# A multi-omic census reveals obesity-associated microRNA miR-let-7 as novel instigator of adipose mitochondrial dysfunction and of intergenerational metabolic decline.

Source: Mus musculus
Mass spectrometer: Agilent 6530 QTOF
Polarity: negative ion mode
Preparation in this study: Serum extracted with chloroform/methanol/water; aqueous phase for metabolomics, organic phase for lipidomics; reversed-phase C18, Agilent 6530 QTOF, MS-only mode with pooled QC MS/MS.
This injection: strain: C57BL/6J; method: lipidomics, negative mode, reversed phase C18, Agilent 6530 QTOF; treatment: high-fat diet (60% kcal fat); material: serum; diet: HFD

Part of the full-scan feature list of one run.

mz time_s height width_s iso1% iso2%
1187.744 112 4.9e3 7 68 30
333.203 114 4.0e3 6 - -
251.200 115 1.5e4 6 22 -
480.308 119 3.3e4 7 28 6
562.311 119 5.3e3 7 29 -
608.391 125 6.9e3 8 42 11
499.170 125 4.3e3 65 - -
227.200 127 1.0e5 7 16 -
309.202 128 1.8e4 7 19 -
391.206 128 5.6e3 7 25 -
61.988 136 3.8e3 50 - -
441.227 137 4.9e3 9 - -
359.219 138 1.6e4 9 26 -
277.216 139 1.1e5 9 20 -
248.960 140 5.3e3 164 - -
301.215 142 1.2e4 7 22 -
596.392 143 5.9e3 9 35 10
499.218 146 6.3e3 7 - -
335.219 147 5.1e4 8 21 6
253.216 147 3.8e5 8 16 -
417.222 147 1.5e4 7 26 8
465.303 148 2.2e5 7 29 9
547.306 148 3.1e4 8 - -
629.310 148 4.4e3 8 - -
415.305 148 1.6e4 7 28 -
577.317 149 4.1e3 10 - -
548.309 149 9.9e3 9 - -
550.283 149 6.0e3 9 - -
241.216 159 1.6e4 6 17 -
421.156 160 4.1e3 49 - -
695.311 163 6.5e3 6 51 19
309.175 163 4.0e3 30 20 -
100.933 164 7.3e3 45 - -
778.528 165 6.4e3 5 53 24
525.240 167 2.0e4 6 28 8
364.212 167 5.8e3 7 - -
581.453 168 4.0e4 5 40 9
663.456 168 3.1e4 5 43 -
745.460 168 1.2e4 5 44 20
437.221 168 1.1e4 6 31 -
377.209 168 7.1e3 6 27 -
601.227 168 4.9e3 7 35 -
391.245 168 4.8e3 7 23 -
827.464 168 4.1e3 6 61 22
279.232 168 1.9e6 5 20 2
361.235 168 2.7e5 6 21 3
736.518 168 2.0e5 5 45 16
443.238 168 7.1e4 6 24 -
818.520 168 1.4e4 6 48 20
739.514 168 9.8e3 5 22 -
607.244 168 6.5e3 8 31 14
821.473 168 3.9e3 4 47 -
327.232 169 2.8e5 5 22 3
409.234 169 4.6e4 5 29 5
519.224 169 8.2e3 6 30 -
793.459 169 3.8e3 5 76 -
629.453 169 2.0e4 5 48 12
610.407 169 1.8e4 7 35 10
711.456 169 1.1e4 5 55 17
491.238 169 1.0e4 5 31 8
605.453 170 2.2e4 5 45 12
687.456 170 1.2e4 5 47 -
653.453 170 7.7e3 4 50 17
769.459 170 4.8e3 5 46 24
303.232 170 5.1e5 5 21 3
385.234 170 8.2e4 5 24 4
467.238 170 1.8e4 5 25 -
549.240 171 5.3e3 6 40 18
267.231 173 2.9e4 5 20 -
762.533 173 8.0e3 5 51 22
349.234 173 5.5e3 6 - -
445.200 174 1.2e4 19 - -
489.277 175 5.7e3 34 - -
339.232 179 6.3e4 5 24 -
605.404 179 4.1e3 6 47 18
577.227 182 6.8e3 6 - -
419.238 182 9.5e4 5 24 5
329.247 182 4.6e4 5 24 4
501.240 182 3.1e4 6 - -
413.221 182 1.3e4 5 24 9
411.250 182 9.1e3 5 29 -
353.208 182 8.6e3 6 24 14
367.245 182 4.9e3 6 36 -
435.211 182 4.0e3 4 37 -
255.232 183 1.6e6 5 18 2
337.235 183 2.7e5 5 20 -
615.456 183 3.3e4 4 36 9
533.453 183 3.2e4 5 34 7
697.459 183 1.5e4 5 45 -
583.243 183 1.1e4 7 28 -
495.224 183 1.0e4 6 31 -
779.464 183 7.5e3 5 51 17
391.207 183 7.2e3 6 23 -
691.444 183 7.0e3 4 38 14
773.447 183 5.2e3 5 47 -
855.451 183 4.4e3 5 55 -
893.678 183 3.8e3 5 53 25
502.244 184 7.7e3 6 - -
659.230 184 5.0e3 7 28 -
156.991 185 6.5e3 217 - -
